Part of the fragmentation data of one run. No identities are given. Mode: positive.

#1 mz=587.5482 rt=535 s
msms <- data.frame(mz = c(104.9561, 148.9518, 176.0407, 186.9689, 519.2639, 520.2607, 584.5175, 585.3092, 585.5292, 587.5486),
  intensity = c(48, 24, 50, 52, 172, 57, 31, 25, 160, 999))

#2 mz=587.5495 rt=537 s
msms <- data.frame(mz = c(104.9559, 107.9343, 172.9548, 175.0101, 176.0385, 186.9703, 196.9671, 209.9192, 318.9143, 517.3004, 519.2562, 520.2650, 521.2665, 579.9258, 584.5159, 585.4630, 585.5339, 587.5468),
  intensity = c(52, 20, 33, 29, 45, 42, 24, 25, 31, 20, 162, 64, 24, 21, 37, 29, 185, 999))

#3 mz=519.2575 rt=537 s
msms <- data.frame(mz = c(64.9316, 90.9366, 104.9552, 123.0839, 124.0884, 132.9557, 176.0401, 186.9686, 380.3457, 437.1857, 444.3745, 445.3807, 446.3920, 447.3926, 517.3956, 517.4669, 519.2584),
  intensity = c(23, 22, 37, 121, 17, 21, 24, 15, 25, 14, 59, 27, 43, 16, 22, 60, 999))

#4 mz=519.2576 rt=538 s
msms <- data.frame(mz = c(64.9323, 104.9571, 123.0839, 166.9833, 176.0404, 184.8636, 186.9714, 218.0534, 380.3343, 444.3785, 445.3791, 446.3867, 447.3953, 517.3606, 517.4646, 519.2574),
  intensity = c(17, 47, 142, 21, 21, 17, 24, 17, 20, 57, 37, 37, 29, 33, 76, 999))

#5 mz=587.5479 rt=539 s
msms <- data.frame(mz = c(104.9567, 172.9537, 176.0408, 186.9707, 519.2599, 520.2657, 565.8992, 585.4855, 585.5265, 587.5455),
  intensity = c(81, 34, 24, 39, 167, 76, 19, 28, 151, 999))

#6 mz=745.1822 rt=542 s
msms <- data.frame(mz = c(104.9538, 176.0390, 184.8624, 186.9717, 209.9223, 240.9470, 254.9638, 268.9809, 331.0087, 685.4386, 703.4327, 725.4976, 725.8365, 726.1643, 726.4992, 737.5158, 743.6434, 745.1806),
  intensity = c(77, 137, 72, 180, 66, 83, 92, 146, 82, 199, 96, 138, 238, 77, 132, 75, 66, 999))

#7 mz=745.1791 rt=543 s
msms <- data.frame(mz = c(104.9552, 186.9695, 214.9457, 215.1209, 228.9634, 268.9825, 331.1975, 432.9991, 496.8382, 685.4326, 725.4909, 725.8351, 726.1623, 745.1769),
  intensity = c(57, 74, 72, 57, 52, 103, 64, 55, 50, 57, 108, 187, 81, 999))

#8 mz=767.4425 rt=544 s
msms <- data.frame(mz = c(102.0918, 104.9549, 186.9700, 228.9606, 254.9664, 266.8759, 268.9845, 519.2590, 520.2590, 685.4378, 686.4391, 687.4423, 725.5089, 725.8300, 726.4883, 744.8480, 745.1832, 745.5116, 764.2006, 764.5303, 764.8690, 765.4243),
  intensity = c(102, 56, 59, 43, 54, 42, 35, 78, 35, 999, 516, 126, 58, 63, 42, 99, 134, 61, 68, 144, 68, 40))

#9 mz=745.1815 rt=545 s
msms <- data.frame(mz = c(88.0730, 107.9304, 117.0577, 156.9551, 176.0389, 186.9671, 228.9636, 230.9172, 240.9507, 254.9646, 268.9815, 505.3330, 685.4407, 725.4950, 725.8263, 726.5004, 743.4499, 745.1778),
  intensity = c(53, 40, 46, 39, 75, 75, 68, 42, 38, 54, 84, 42, 53, 115, 151, 63, 52, 999))

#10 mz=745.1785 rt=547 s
msms <- data.frame(mz = c(104.9538, 172.9531, 186.9683, 214.9458, 221.9517, 228.9630, 235.9724, 254.9661, 268.9800, 685.4282, 725.4959, 725.8286, 726.1724, 726.4999, 745.1778),
  intensity = c(75, 40, 84, 50, 38, 59, 35, 72, 84, 50, 140, 123, 75, 64, 999))

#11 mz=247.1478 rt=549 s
msms <- data.frame(mz = c(83.0207, 124.0536, 125.0568, 148.0585, 165.0840, 166.9811, 184.8585),
  intensity = c(66, 999, 54, 157, 137, 54, 53))

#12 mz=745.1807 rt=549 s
msms <- data.frame(mz = c(107.9277, 176.0386, 214.9479, 228.9635, 268.9804, 519.2643, 592.5024, 685.4342, 725.4988, 725.8308, 726.5050, 743.4380, 745.1778),
  intensity = c(69, 50, 54, 154, 89, 62, 67, 129, 81, 80, 53, 54, 999))

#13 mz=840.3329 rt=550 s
msms <- data.frame(mz = c(104.9555, 186.9704, 228.9603, 233.1582, 268.9848, 348.8800, 415.9323, 435.2767, 467.3115, 493.6600, 513.0002, 532.3441, 609.4082, 686.4358, 687.4341, 729.0085, 796.5477, 798.5314, 836.8469, 837.8229, 838.5732, 840.3325),
  intensity = c(64, 56, 67, 54, 45, 42, 64, 42, 62, 54, 73, 73, 67, 67, 46, 42, 46, 72, 43, 42, 43, 999))

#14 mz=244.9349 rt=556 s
msms <- data.frame(mz = c(80.9076, 82.9045, 83.0197, 104.9566, 107.0242, 124.0537, 125.0572, 148.0573, 165.0860, 184.8652, 189.0892),
  intensity = c(107, 26, 41, 71, 107, 999, 63, 168, 77, 85, 24))

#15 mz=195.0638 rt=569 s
msms <- data.frame(mz = c(70.9145, 72.8949, 83.0217, 90.9097, 110.0364, 111.9492, 113.9145, 114.9142, 123.0100, 130.9305, 131.9303, 132.9272, 134.9275, 138.0348, 142.9244, 148.9424, 149.9433, 150.9396, 155.9457, 168.9527, 173.9568, 195.0635),
  intensity = c(179, 370, 57, 123, 282, 145, 72, 124, 153, 102, 85, 876, 56, 999, 235, 62, 121, 869, 158, 123, 91, 203))

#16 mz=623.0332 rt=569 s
msms <- data.frame(mz = c(125.9580, 228.9632, 269.9214, 287.9322, 289.9281, 290.9135, 291.9245, 311.9343, 331.9419, 351.9500, 353.9460, 393.9619, 413.9672, 415.9642, 455.9827, 457.9762, 475.9872, 477.9851, 540.0032, 541.0067, 558.0135, 623.0311),
  intensity = c(45, 88, 43, 48, 67, 50, 51, 43, 122, 84, 54, 192, 127, 138, 234, 45, 210, 345, 999, 98, 309, 863))

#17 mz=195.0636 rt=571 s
msms <- data.frame(mz = c(70.9151, 72.8949, 90.9096, 110.0360, 111.9493, 114.9132, 116.9377, 123.0093, 129.9633, 130.9314, 131.9298, 132.9265, 133.9294, 138.0355, 142.9232, 148.9431, 149.9441, 150.9396, 155.9457, 168.9523, 173.9581, 195.0631),
  intensity = c(172, 256, 86, 107, 111, 96, 70, 46, 39, 61, 35, 999, 33, 350, 262, 74, 40, 859, 143, 110, 87, 89))

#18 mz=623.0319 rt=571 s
msms <- data.frame(mz = c(269.9205, 287.9315, 289.9279, 290.9131, 291.9243, 329.9462, 331.9422, 351.9491, 352.9325, 353.9433, 373.9552, 393.9622, 413.9709, 415.9639, 455.9827, 457.9792, 475.9892, 477.9849, 540.0035, 541.0058, 558.0150, 623.0319),
  intensity = c(42, 54, 96, 41, 44, 40, 133, 110, 45, 59, 55, 253, 188, 157, 183, 63, 212, 410, 999, 83, 305, 876))

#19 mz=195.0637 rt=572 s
msms <- data.frame(mz = c(70.9150, 72.8948, 88.9292, 90.9092, 100.9068, 110.0362, 111.9493, 114.9131, 116.9382, 123.0097, 129.9626, 130.9313, 132.9266, 138.0352, 142.9231, 148.9425, 150.9395, 151.9406, 155.9460, 168.9521, 173.9579, 195.0638),
  intensity = c(166, 304, 42, 113, 27, 81, 87, 122, 42, 48, 30, 88, 999, 248, 259, 69, 885, 27, 122, 97, 81, 75))

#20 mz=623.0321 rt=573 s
msms <- data.frame(mz = c(125.9588, 269.9205, 287.9335, 289.9290, 290.9141, 291.9240, 331.9402, 351.9479, 352.9329, 353.9427, 393.9618, 395.9587, 413.9688, 415.9647, 455.9822, 457.9804, 475.9893, 477.9844, 540.0033, 541.0034, 558.0148, 623.0316),
  intensity = c(54, 52, 46, 74, 45, 59, 127, 99, 51, 43, 261, 46, 163, 150, 204, 61, 229, 381, 999, 101, 343, 791))

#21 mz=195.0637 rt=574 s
msms <- data.frame(mz = c(70.9151, 72.8947, 88.9295, 90.9087, 100.9066, 108.9231, 110.0360, 111.9494, 114.9134, 116.9385, 123.0097, 129.9626, 130.9310, 132.9264, 138.0353, 142.9234, 148.9445, 150.9398, 155.9453, 168.9529, 173.9588, 195.0632),
  intensity = c(195, 337, 36, 113, 27, 28, 69, 99, 118, 31, 52, 41, 69, 999, 306, 277, 59, 926, 118, 109, 103, 81))

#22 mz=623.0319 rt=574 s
msms <- data.frame(mz = c(287.9309, 289.9273, 290.9130, 291.9236, 311.9334, 331.9422, 333.9360, 351.9481, 352.9331, 353.9452, 373.9551, 393.9615, 413.9695, 415.9659, 455.9808, 457.9772, 475.9891, 477.9846, 540.0035, 541.0051, 558.0145, 623.0317),
  intensity = c(41, 82, 48, 40, 50, 131, 48, 93, 40, 45, 43, 232, 145, 150, 205, 61, 213, 398, 999, 86, 315, 738))

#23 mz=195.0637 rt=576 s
msms <- data.frame(mz = c(70.9148, 72.8947, 88.9294, 90.9089, 100.9060, 110.0354, 111.9491, 114.9133, 116.9386, 123.0092, 129.9626, 130.9307, 132.9266, 133.9296, 138.0350, 142.9233, 148.9439, 150.9394, 155.9454, 168.9523, 173.9583, 195.0632),
  intensity = c(161, 334, 39, 116, 25, 72, 119, 107, 21, 34, 30, 75, 999, 22, 326, 238, 72, 929, 112, 102, 100, 71))

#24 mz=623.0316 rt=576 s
msms <- data.frame(mz = c(125.9589, 269.9204, 287.9323, 289.9260, 290.9111, 331.9417, 333.9370, 351.9484, 353.9439, 393.9622, 395.9576, 413.9698, 415.9624, 455.9808, 457.9779, 475.9883, 477.9842, 478.9833, 540.0029, 541.0066, 558.0145, 623.0319),
  intensity = c(46, 45, 44, 69, 47, 132, 39, 77, 49, 231, 42, 140, 124, 192, 58, 217, 367, 37, 999, 86, 300, 758))

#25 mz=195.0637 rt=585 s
msms <- data.frame(mz = c(70.8992, 70.9150, 72.8947, 83.0202, 90.9088, 100.9066, 109.0039, 110.0359, 111.9495, 114.9136, 123.0094, 130.9308, 132.9265, 138.0354, 142.9233, 148.9437, 150.9394, 154.0446, 155.9457, 168.9529, 173.9586, 195.0636),
  intensity = c(36, 187, 307, 78, 94, 38, 59, 240, 93, 113, 158, 64, 872, 999, 240, 58, 794, 39, 113, 100, 67, 254))

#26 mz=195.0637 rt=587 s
msms <- data.frame(mz = c(69.0014, 70.9147, 72.8947, 83.0200, 88.9298, 90.9092, 109.0043, 110.0357, 111.9497, 114.9136, 123.0098, 130.9314, 132.9266, 138.0354, 142.9237, 148.9432, 150.9397, 154.0438, 155.9454, 168.9525, 173.9590, 195.0628),
  intensity = c(38, 138, 236, 74, 28, 83, 30, 260, 59, 111, 162, 61, 721, 999, 193, 42, 653, 39, 85, 83, 67, 238))

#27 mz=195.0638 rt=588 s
msms <- data.frame(mz = c(70.0224, 70.9147, 72.8949, 83.0198, 90.9090, 109.0040, 110.0357, 111.9494, 114.9126, 123.0092, 130.9309, 132.9266, 138.0353, 139.0370, 142.9237, 148.9435, 150.9398, 154.0448, 155.9457, 168.9527, 173.9583, 195.0630),
  intensity = c(30, 101, 221, 82, 75, 50, 322, 70, 71, 159, 53, 615, 999, 34, 163, 30, 582, 27, 75, 66, 63, 256))

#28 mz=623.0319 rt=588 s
msms <- data.frame(mz = c(125.9585, 269.9194, 287.9322, 289.9284, 291.9250, 329.9451, 331.9409, 351.9480, 353.9453, 373.9540, 393.9619, 395.9570, 413.9690, 415.9643, 455.9805, 457.9769, 475.9881, 477.9839, 540.0037, 541.0042, 558.0145, 623.0305),
  intensity = c(43, 61, 48, 74, 42, 43, 131, 101, 49, 44, 253, 48, 149, 160, 212, 66, 255, 415, 999, 98, 330, 792))

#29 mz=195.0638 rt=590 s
msms <- data.frame(mz = c(69.0020, 70.9149, 72.8946, 83.0203, 90.9094, 109.0044, 110.0361, 111.9488, 114.9132, 123.0096, 130.9309, 132.9266, 138.0353, 139.0387, 142.9239, 148.9436, 150.9393, 154.0446, 155.9454, 168.9518, 173.9584, 195.0632),
  intensity = c(30, 90, 228, 62, 50, 49, 300, 65, 66, 177, 38, 586, 999, 40, 163, 35, 512, 30, 84, 51, 45, 248))

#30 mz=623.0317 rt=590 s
msms <- data.frame(mz = c(125.9587, 269.9203, 289.9282, 290.9130, 329.9456, 331.9414, 333.9373, 351.9495, 353.9451, 373.9540, 393.9616, 395.9581, 413.9685, 415.9646, 455.9812, 457.9767, 475.9890, 477.9843, 540.0031, 541.0055, 558.0139, 623.0319),
  intensity = c(43, 51, 75, 55, 43, 134, 41, 99, 47, 45, 241, 49, 156, 136, 200, 60, 244, 394, 999, 99, 330, 796))

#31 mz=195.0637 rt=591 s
msms <- data.frame(mz = c(70.0214, 70.9152, 72.8945, 83.0202, 90.9093, 98.0233, 109.0045, 110.0361, 111.9495, 114.9127, 123.0095, 132.9267, 138.0350, 139.0381, 142.9235, 148.9435, 150.9398, 154.0457, 155.9455, 168.9523, 173.9585, 195.0632),
  intensity = c(37, 98, 218, 88, 48, 44, 54, 300, 54, 75, 173, 528, 999, 41, 131, 44, 473, 37, 58, 60, 35, 245))

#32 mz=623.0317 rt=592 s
msms <- data.frame(mz = c(125.9590, 269.9205, 287.9323, 289.9280, 290.9122, 291.9241, 331.9415, 351.9497, 353.9440, 373.9556, 393.9619, 395.9593, 413.9693, 415.9646, 455.9824, 457.9775, 475.9888, 477.9841, 540.0032, 541.0056, 558.0151, 623.0318),
  intensity = c(49, 53, 45, 78, 45, 42, 129, 82, 43, 45, 251, 47, 143, 133, 186, 60, 244, 406, 999, 88, 332, 837))

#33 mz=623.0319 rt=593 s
msms <- data.frame(mz = c(125.9593, 269.9197, 287.9332, 289.9280, 290.9118, 329.9467, 331.9419, 333.9370, 351.9490, 353.9442, 373.9552, 393.9619, 413.9693, 415.9647, 455.9820, 457.9767, 475.9874, 477.9847, 540.0030, 541.0060, 558.0138, 623.0313),
  intensity = c(41, 48, 41, 83, 50, 50, 134, 44, 92, 60, 44, 254, 153, 140, 206, 65, 209, 399, 999, 98, 302, 787))

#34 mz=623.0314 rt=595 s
msms <- data.frame(mz = c(125.9588, 269.9213, 287.9322, 289.9280, 290.9120, 329.9462, 331.9417, 333.9354, 351.9488, 353.9443, 393.9617, 395.9568, 413.9691, 415.9647, 455.9817, 457.9770, 475.9879, 477.9853, 540.0032, 541.0059, 558.0145, 623.0322),
  intensity = c(45, 53, 46, 73, 46, 48, 129, 44, 99, 48, 248, 59, 163, 142, 208, 62, 240, 381, 999, 95, 352, 725))

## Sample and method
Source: Paenibacillus
Instrument: impact HD
Material: bacterial culture extract
Medium: Nutrient Broth
Time: 96 h
Dataset: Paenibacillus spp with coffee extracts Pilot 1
